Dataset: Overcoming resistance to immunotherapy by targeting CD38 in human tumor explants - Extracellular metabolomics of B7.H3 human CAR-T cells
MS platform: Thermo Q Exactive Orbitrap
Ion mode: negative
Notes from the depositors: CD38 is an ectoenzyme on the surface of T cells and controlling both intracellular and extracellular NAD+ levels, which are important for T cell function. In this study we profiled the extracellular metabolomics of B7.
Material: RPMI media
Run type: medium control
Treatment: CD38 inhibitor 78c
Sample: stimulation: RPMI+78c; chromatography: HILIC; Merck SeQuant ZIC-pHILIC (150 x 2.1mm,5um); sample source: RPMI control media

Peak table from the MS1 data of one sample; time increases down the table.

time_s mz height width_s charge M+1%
703 219.062 3.7e5 9 - -
704 265.056 4.5e5 11 - -
704 190.035 3.3e5 9 - -
705 146.046 1.0e6 11 - -
705 309.046 2.6e5 13 - -
705 246.025 2.5e5 9 - -
705 317.062 2.4e5 12 - -
706 113.024 2.2e6 26 - -
706 208.934 1.7e6 21 - -
706 362.084 1.7e6 17 1 14
706 210.931 6.9e5 22 - -
706 286.911 4.6e5 20 - -
706 259.012 2.4e5 9 - -
708 187.024 5.2e5 18 - -
708 233.030 4.9e5 17 - -
710 305.051 3.2e5 40 - -
711 312.007 1.2e6 11 - -
711 236.023 3.2e5 9 - -
712 390.981 1.4e6 9 1 14
712 389.985 3.8e5 8 - -
715 345.057 6.3e5 12 1 16
715 204.015 2.4e5 14 - -
716 262.953 6.7e5 14 - -
716 340.930 4.0e5 9 1 15
716 363.068 2.6e5 20 - -
717 305.062 8.1e5 11 1 12
718 366.927 1.9e6 13 1 17
718 617.153 1.5e6 12 1 21
718 289.948 1.3e6 13 1 14
718 198.954 8.1e5 59 - -
718 263.051 6.2e5 12 1 10
718 348.916 6.0e5 15 1 20
718 365.930 5.2e5 14 - -
718 308.072 4.8e5 11 - -
718 219.062 4.4e5 12 - -
718 228.921 3.1e5 12 - -
718 197.958 2.5e5 17 - -
719 211.971 4.7e5 13 - -
719 271.938 3.8e5 15 1 31
719 424.919 2.4e5 8 - -
721 209.976 2.3e6 12 - -
721 200.965 2.1e6 11 1 5
721 290.947 1.7e6 9 1 10
721 148.954 1.6e6 8 - -
721 110.970 1.5e6 11 - -
721 128.968 1.5e6 9 1 13
721 298.916 1.1e6 9 - -
721 200.952 5.4e5 7 - -
721 312.942 5.3e5 8 - -
721 186.965 4.9e5 9 - -
721 202.941 4.3e5 8 - -
721 402.925 3.9e5 7 1 19
721 204.979 3.4e5 8 - -
722 132.995 1.1e6 11 - -
722 138.987 5.8e5 12 - -
722 192.961 3.5e5 12 - -
722 131.998 2.8e5 11 - -
722 221.938 2.4e5 11 - -
723 269.942 8.9e5 15 - -
723 313.949 2.4e5 11 - -
724 88.991 6.8e5 7 - -
724 314.946 4.0e5 13 1 13
724 392.923 2.7e5 13 - -
724 320.914 2.3e5 5 - -
725 118.942 1.5e6 5 - -
725 208.937 6.8e5 6 - -
727 194.940 3.9e5 7 - -
727 272.935 2.9e5 15 - -
728 272.918 4.0e5 5 - -
729 252.914 1.8e6 17 - -
729 330.892 2.7e5 9 - -
730 293.051 7.5e5 15 1 14
730 232.883 7.1e5 14 - -
730 391.018 6.3e5 11 - -
730 275.040 2.6e5 11 - -
731 195.926 1.0e6 9 - -
731 268.997 8.9e5 11 - -
731 218.905 7.7e5 14 - -
731 314.876 7.3e5 11 - -
731 292.894 5.8e5 11 - -
731 254.894 4.3e5 11 - -
731 134.916 3.3e5 15 - -
731 175.937 2.8e5 9 - -
731 176.933 2.8e5 13 - -
731 351.037 2.3e5 11 - -
732 113.024 1.8e6 99 - -
732 176.917 1.2e6 11 - -
732 97.959 8.9e5 12 - -
732 136.940 5.6e5 14 - -
732 236.883 5.2e5 9 - -
732 204.998 3.0e5 11 - -
732 272.041 2.5e5 11 - -
734 138.970 1.7e6 11 - -
734 314.864 1.6e6 12 1 15
734 288.987 1.5e6 9 1 7
734 408.924 3.2e5 8 - -
735 230.999 9.6e5 14 1 14
735 434.813 5.2e5 13 - -
735 105.019 4.9e5 21 - -
735 296.972 3.7e5 8 - -
